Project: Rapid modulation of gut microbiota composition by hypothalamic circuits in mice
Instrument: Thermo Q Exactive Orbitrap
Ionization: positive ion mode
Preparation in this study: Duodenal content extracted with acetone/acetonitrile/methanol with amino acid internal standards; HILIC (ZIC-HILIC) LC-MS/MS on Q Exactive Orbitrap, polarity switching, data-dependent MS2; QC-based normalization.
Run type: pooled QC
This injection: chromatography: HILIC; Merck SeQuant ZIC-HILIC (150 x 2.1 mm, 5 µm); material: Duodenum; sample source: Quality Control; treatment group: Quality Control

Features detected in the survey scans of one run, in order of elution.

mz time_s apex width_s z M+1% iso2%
230.1649 101 2.8e5 13 - - -
202.1074 101 2.7e5 13 - - -
340.2226 101 2.5e5 10 - - -
198.1124 101 2.4e5 13 - - -
229.1544 101 2.0e5 19 - - -
445.2649 101 1.7e5 20 - - -
459.2266 101 1.7e5 23 - - -
223.1692 101 1.5e5 16 - - -
232.1365 101 1.5e5 23 - - -
135.1167 101 1.4e5 39 - - -
299.1386 101 1.4e5 23 - - -
387.2231 101 1.1e5 16 - - -
147.0764 101 4.7e4 26 - - -
716.5662 104 1.9e6 10 - - -
542.3545 104 1.4e6 16 - - -
417.2160 104 1.3e6 13 - - -
256.1024 104 1.1e6 13 - - -
357.1110 104 1.1e6 16 - - -
139.0502 104 8.6e5 10 - - -
227.1751 104 6.1e5 13 - - -
373.2215 104 2.0e5 16 - - -
318.1729 104 7.9e4 20 - - -
261.1442 108 1.8e6 13 - - -
484.3627 108 5.2e5 16 1 34 -
363.2120 108 4.9e5 10 - - -
432.2798 108 4.4e5 13 - - -
348.1582 108 3.2e5 20 - - -
187.1440 108 1.4e5 13 - - -
483.3171 108 8.8e4 16 - - -
93.0447 108 4.4e4 170 - - -
376.1531 111 1.4e6 13 - - -
533.3253 111 1.4e6 33 1 31 -
154.0498 111 8.2e5 13 - - -
178.0895 111 6.5e5 13 - - -
245.1492 111 5.4e5 16 - - -
227.1388 111 2.6e5 23 - - -
316.1321 111 1.9e5 13 - - -
326.2069 111 1.6e5 23 - - -
243.1337 111 1.6e5 13 - - -
314.1707 111 9.0e4 13 - - -
546.3094 111 8.9e4 13 - - -
356.2173 111 8.5e4 16 - - -
517.3022 111 6.6e4 33 - - -
262.1646 114 1.6e6 10 - - -
403.2004 114 1.1e6 10 - - -
114.0550 114 1.0e6 13 - - -
176.0375 114 9.0e5 13 - - -
316.1862 114 7.7e5 13 - - -
464.3003 114 6.1e5 10 - - -
290.1416 114 5.4e5 16 - - -
295.0777 114 5.4e5 13 - - -
247.1284 114 5.3e5 16 - - -
318.1476 114 5.0e5 10 - - -
224.0763 114 4.4e5 16 - - -
482.3301 114 4.1e5 10 - - -
411.2120 114 4.0e5 13 - - -
88.0757 114 3.9e5 85 - - -
390.2349 114 3.8e5 16 - - -
154.0616 114 3.6e5 13 - - -
130.0611 114 3.4e5 16 - - -
277.1216 114 3.2e5 16 - - -
358.1964 114 3.1e5 13 - - -
184.0967 114 3.0e5 20 - - -
185.0920 114 2.9e5 13 - - -
127.0865 114 2.9e5 20 - - -
218.1208 114 2.9e5 10 - - -
469.3017 114 2.7e5 16 - - -
230.1020 114 2.6e5 13 - - -
401.2388 114 2.4e5 13 - - -
220.0830 114 2.4e5 13 - - -
390.1687 114 2.4e5 20 - - -
473.2961 114 2.0e5 20 - - -
199.1076 114 2.0e5 10 - - -
362.1374 114 1.9e5 10 - - -
433.2110 114 1.9e5 10 - - -
208.0459 114 1.8e5 10 - - -
214.1072 114 1.7e5 16 - - -
272.1311 114 1.7e5 16 - - -
161.0919 114 1.7e5 13 - - -
124.1001 114 1.7e5 23 - - -
501.2916 114 1.6e5 13 - - -
122.0845 114 1.5e5 52 - - -
463.2211 114 1.4e5 13 - - -
459.2810 114 1.4e5 26 - - -
500.3067 114 1.3e5 16 - - -
148.0426 114 1.2e5 26 - - -
457.2651 114 1.2e5 20 - - -
419.1952 114 1.1e5 20 - - -
241.1179 114 9.7e4 20 - - -
165.0908 114 9.4e4 23 - - -
155.0814 114 8.9e4 42 - - -
512.3423 114 8.6e4 33 - - -
127.0502 114 5.8e4 36 - - -
140.0706 114 5.7e4 68 - - -
121.0648 114 5.7e4 82 - - -
167.0814 114 5.3e4 33 - - -
162.1124 114 5.1e4 23 - - -
314.2070 117 1.6e6 13 - - -
286.1757 117 1.1e6 13 - - -
208.0637 117 9.7e5 10 - - -
176.0739 117 7.7e5 13 - - -
177.1637 117 2.7e5 16 - - -
259.1649 117 2.7e5 20 - - -
415.2546 117 2.6e5 29 - - -
360.2122 117 2.4e5 33 - - -
413.2388 117 2.1e5 13 - - -
195.1742 117 2.1e5 20 - - -
476.3060 117 2.0e5 13 - - -
340.2225 117 2.0e5 13 - - -
528.3382 117 1.7e5 10 - - -
470.2964 117 1.6e5 16 - - -
501.3355 117 1.6e5 16 - - -
431.2314 117 1.6e5 13 - - -
255.1335 117 1.5e5 13 - - -
184.0604 117 1.4e5 10 - - -
141.1134 117 1.4e5 36 - - -
229.1181 117 1.2e5 20 - - -
486.2880 117 1.2e5 20 - - -
81.0470 117 9.6e4 13 - - -
100.1120 117 8.0e4 98 - - -
372.2125 117 7.4e4 29 - - -
128.0818 117 7.1e4 140 - - -
130.1590 121 1.2e6 78 - - -
417.2338 121 7.8e5 13 - - -
344.2177 121 5.1e5 13 - - -
173.1284 121 4.6e5 13 - - -
328.1861 121 2.1e5 26 - - -
138.0913 121 1.5e5 134 - - -
504.2478 121 1.4e5 10 - - -
166.1226 121 1.2e5 20 - - -
555.3489 121 1.0e5 16 - - -
515.2862 121 7.2e4 26 - - -
131.1178 121 5.3e4 94 - - -
152.0584 121 4.7e4 170 - - -
502.2863 121 4.7e4 16 - - -
142.1226 121 4.0e4 94 - - -
298.0965 124 1.8e6 13 - - -
100.0756 124 1.3e6 78 - - -
425.2390 124 1.2e6 13 1 19 -
497.3583 124 9.5e5 13 - - -
844.6861 124 9.1e5 13 1 58 20
190.1073 124 8.1e5 13 - - -
334.1426 124 7.0e5 13 - - -
480.3315 124 5.5e5 13 1 31 -
332.1633 124 5.1e5 13 - - -
472.2220 124 4.8e5 26 1 26 -
185.1284 124 4.2e5 13 - - -
123.0854 124 4.2e5 20 - - -
170.0811 124 4.0e5 13 - - -
83.0579 124 3.8e5 26 - - -
172.0967 124 3.6e5 16 - - -
213.1232 124 3.0e5 20 - - -
155.1178 124 2.9e5 42 - - -
342.2018 124 2.7e5 16 - - -
399.2234 124 2.4e5 13 - - -
568.4565 124 2.1e5 16 - - -
293.1490 124 1.4e5 20 - - -
164.0375 124 1.3e5 16 - - -
816.6549 124 1.3e5 13 - - -
320.1601 124 1.1e5 13 - - -
842.6704 124 9.8e4 13 - - -
340.1860 124 8.6e4 13 - - -
168.1018 124 8.4e4 16 - - -
224.1280 124 8.2e4 16 - - -
832.6858 124 8.1e4 13 - - -
385.1851 124 7.9e4 13 - - -
455.2862 124 7.0e4 13 - - -
287.1962 124 6.9e4 13 - - -
182.1175 124 4.9e4 13 - - -
152.0818 124 4.6e4 78 - - -
444.2449 127 1.8e6 13 1 20 -
669.4141 127 8.8e5 13 1 36 -
183.1127 127 6.6e5 13 - - -
164.0739 127 6.6e5 13 - - -
461.2715 127 6.3e5 13 - - -
540.4254 127 2.4e5 16 - - -
141.0038 127 2.4e5 13 - - -
818.6707 127 1.9e5 16 - - -
83.0811 127 1.6e5 13 - - -
291.1005 130 1.4e6 13 - - -
408.2926 130 1.3e6 13 1 25 -
551.2854 130 5.7e5 10 - - -
884.5426 130 5.0e5 16 1 56 -
139.1117 130 3.0e5 16 - - -
169.0970 130 2.2e5 16 - - -
762.6077 130 1.8e5 16 - - -
790.6393 130 1.8e5 13 - - -
441.2704 130 1.6e5 13 - - -
520.3323 130 9.6e4 26 - - -
158.0811 130 6.6e4 26 - - -
734.5769 134 1.8e6 13 1 45 11
526.3231 134 7.0e5 13 - - -
278.2111 134 2.8e5 13 - - -
389.1847 134 2.5e5 16 - - -
402.1689 134 2.2e5 13 - - -
447.2593 134 2.0e5 10 - - -
288.1438 134 1.2e5 13 - - -
148.0967 134 9.5e4 23 - - -
860.5424 134 9.3e4 13 - - -
288.1550 134 8.0e4 16 - - -
180.1018 134 5.7e4 42 - - -
141.1022 137 5.5e5 13 - - -
597.3059 137 4.3e5 20 1 31 -
332.1809 137 4.1e5 20 - - -
361.1964 137 3.7e5 13 - - -
320.1269 137 3.4e5 13 - - -
250.0931 137 2.9e5 13 - - -
226.1184 137 1.5e5 23 - - -
246.0970 137 9.4e4 36 - - -
158.0964 137 6.9e4 52 - - -
455.2497 137 6.5e4 13 - - -
110.0600 137 4.0e4 20 - - -
413.2753 140 1.5e6 13 1 21 -
217.1181 140 9.3e5 13 - - -
496.3119 140 6.0e5 16 1 31 -
329.1524 140 3.0e5 16 - - -
261.1442 140 2.8e5 13 - - -
277.0850 140 2.1e5 20 - - -
282.1192 140 1.6e5 16 - - -
364.1861 140 1.6e5 16 - - -
200.0917 140 5.6e4 13 - - -
269.1492 140 4.7e4 33 - - -
357.2127 144 1.2e6 16 1 18 -
427.2546 144 9.2e5 13 1 23 -
836.5430 144 8.6e5 13 1 51 -
248.1139 144 6.7e5 13 - - -
435.1904 144 5.7e5 10 - - -
272.1601 144 4.9e5 33 - - -
445.2651 144 3.8e5 13 - - -
162.0760 144 3.8e5 10 - - -
838.5564 144 3.8e5 13 1 46 19
358.1969 144 3.2e5 20 - - -
175.1480 144 3.1e5 13 - - -
484.2761 144 2.6e5 10 - - -
392.1911 144 2.4e5 13 - - -
482.3292 144 2.1e5 23 1 27 -
650.3894 144 1.8e5 16 1 32 -
366.1753 144 1.6e5 10 - - -
176.0917 144 1.5e5 16 - - -
264.1436 144 1.3e5 23 - - -
234.0792 144 1.2e5 20 - - -
812.5431 144 1.2e5 13 - - -
448.2538 144 1.2e5 20 - - -
374.1626 144 1.1e5 16 - - -
429.2342 144 9.9e4 23 - - -
583.2905 144 9.1e4 20 - - -
337.2727 144 8.9e4 29 - - -
514.3214 144 8.7e4 26 - - -
394.1964 144 8.1e4 16 - - -
433.2097 144 7.2e4 16 - - -
175.1077 144 4.9e4 16 - - -
399.2597 147 1.3e6 16 1 22 -
359.1919 147 1.2e6 13 1 16 -
180.0879 147 6.8e5 13 - - -
258.1445 147 6.2e5 16 - - -
486.2919 147 3.5e5 13 - - -
376.2185 147 3.2e5 10 - - -
405.1683 147 2.7e5 10 - - -
544.3130 147 1.9e5 23 - - -
480.2773 147 1.7e5 26 1 36 -
418.2256 147 1.5e5 13 - - -
450.2693 147 1.3e5 20 - - -
374.1913 147 1.1e5 13 - - -
287.1598 147 9.3e4 20 - - -
564.3582 147 6.3e4 16 - - -
502.4976 147 5.8e4 202 - - -
463.2221 147 5.4e4 16 - - -
145.9855 147 4.9e4 59 - - -
150.0582 150 4.8e5 16 - - -
161.0920 150 3.5e5 16 - - -
540.3385 150 2.1e5 16 1 30 -
83.0403 150 2.1e5 78 - - -
388.1531 150 1.6e5 13 - - -
362.1376 150 1.5e5 20 - - -
83.0562 150 1.1e5 39 - - -
557.3616 150 9.8e4 13 - - -
276.1438 150 8.5e4 26 - - -
95.0634 150 5.3e4 29 - - -
383.2289 150 5.3e4 16 - - -
208.1193 150 4.7e4 65 - - -
256.1289 153 7.6e5 13 - - -
123.0854 153 6.3e5 13 - - -
147.0764 153 4.3e5 10 - - -
185.0920 153 2.8e5 16 - - -
129.0658 153 2.5e5 36 - - -
434.2379 153 2.3e5 16 - - -
232.1290 153 1.7e5 13 - - -
223.1691 153 1.4e5 23 - - -
327.1657 153 1.0e5 13 - - -
626.3883 153 8.4e4 23 - - -
346.1429 153 7.8e4 13 - - -
385.2075 153 7.7e4 13 - - -
529.2939 157 8.7e5 16 1 30 -
371.2285 157 6.5e5 26 1 18 -
202.1073 157 5.7e5 23 - - -
321.1111 157 5.4e5 10 - - -
484.3127 157 5.0e5 16 1 23 -
788.5431 157 4.2e5 16 1 42 -
385.2440 157 3.8e5 13 - - -
146.0270 157 3.6e5 46 - - -
524.3440 157 3.3e5 10 - - -
420.2454 157 3.3e5 10 - - -
769.4808 157 2.9e5 13 - - -
226.1435 157 2.6e5 16 - - -
303.1548 157 2.1e5 13 - - -
790.5584 157 2.0e5 20 1 40 22
431.2494 157 1.8e5 23 - - -
375.1691 157 1.8e5 13 - - -
505.2325 157 1.8e5 13 - - -
284.1602 157 1.6e5 20 - - -
387.2232 157 1.5e5 16 - - -
742.5378 157 1.1e5 16 - - -
344.1811 157 1.1e5 20 - - -
770.5689 157 1.1e5 16 - - -
348.1473 157 1.0e5 13 - - -
364.1528 157 7.8e4 20 - - -
512.2680 157 7.7e4 13 - - -
573.3565 157 6.5e4 20 - - -
443.2496 157 6.3e4 42 - - -
548.3247 157 6.1e4 13 - - -
231.1700 157 6.1e4 29 - - -
204.1230 157 4.9e4 29 - - -
786.5265 157 4.8e4 16 - - -
216.1230 157 4.0e4 23 - - -
167.1178 157 3.8e4 78 - - -
224.0835 160 1.9e6 13 1 15 32
189.0869 160 9.8e5 13 - - -
512.3075 160 5.5e5 13 - - -
276.1010 160 5.4e5 13 - - -
150.0773 160 2.2e5 16 - - -
411.2598 160 2.0e5 16 - - -
442.2654 160 2.0e5 26 - - -
114.0550 160 2.0e5 13 - - -
276.1261 160 1.9e5 10 - - -
139.0502 160 1.9e5 13 - - -
340.2591 160 1.8e5 13 - - -
318.1655 160 1.5e5 20 - - -
666.3843 160 1.4e5 13 - - -
628.4046 160 9.8e4 19 - - -
315.1369 160 9.4e4 23 - - -
263.0847 160 9.1e4 13 - - -
118.0685 160 7.7e4 26 - - -
142.0862 160 6.9e4 108 - - -
474.2555 160 5.6e4 23 - - -
472.2763 160 4.5e4 26 - - -
744.5512 160 4.5e4 13 - - -
510.3283 163 4.3e5 26 1 32 -
513.2976 163 3.0e5 23 1 29 -
367.1529 163 2.3e5 10 - - -
430.2947 163 1.5e5 13 - - -
282.0826 163 1.2e5 20 - - -
294.0825 163 9.1e4 13 - - -
309.0748 163 7.5e4 13 - - -
109.0716 163 4.5e4 59 - - -
86.0235 163 4.4e4 72 - - -
208.0967 163 3.8e4 23 - - -
416.2135 166 1.6e6 13 1 21 -
118.0862 166 1.5e6 36 - - -
130.0499 166 1.5e6 16 1 5 12
433.2404 166 6.1e5 13 - - -
498.3253 166 3.3e5 19 1 32 -
300.1915 166 3.1e5 23 1 12 -
152.0541 166 2.6e5 16 - - -
335.2115 166 2.3e5 13 - - -
245.0952 166 2.2e5 16 - - -
438.2695 166 2.0e5 13 - - -
448.3052 166 1.9e5 19 - - -
171.0763 166 1.8e5 16 - - -
346.1967 166 1.5e5 26 - - -
350.1707 166 1.4e5 13 - - -
746.5684 166 1.2e5 19 1 57 -
388.2072 166 1.2e5 19 - - -
529.3302 166 7.4e4 13 - - -
181.0970 166 7.4e4 42 - - -
96.0574 166 5.9e4 72 - - -
176.1134 166 5.5e4 173 - - -
140.0706 166 4.1e4 39 - - -
184.0604 170 9.1e5 19 1 10 -
294.2060 170 5.8e5 13 - - -
228.0863 170 4.0e5 13 - - -
201.1233 170 3.3e5 16 - - -
659.3390 170 3.3e5 13 - - -
316.1864 170 2.8e5 19 - - -
189.1233 170 1.8e5 16 - - -
718.5380 170 1.7e5 19 1 43 -
627.3685 170 1.4e5 23 1 49 -
308.2216 170 1.3e5 19 - - -
462.2328 170 9.8e4 13 - - -
403.1997 170 7.9e4 13 - - -
380.1918 170 7.0e4 13 - - -
166.0499 170 6.9e4 16 - - -
171.1127 170 5.4e4 39 - - -
72.0444 170 4.9e4 46 - - -
222.1487 170 4.6e4 29 - - -
325.2117 173 1.8e6 13 - - -
130.0862 173 1.7e6 52 - - -
290.1165 173 1.5e6 13 - - -
156.0767 173 1.3e6 19 - - -
482.2934 173 1.2e6 20 1 28 -
163.0578 173 9.6e5 10 - - -
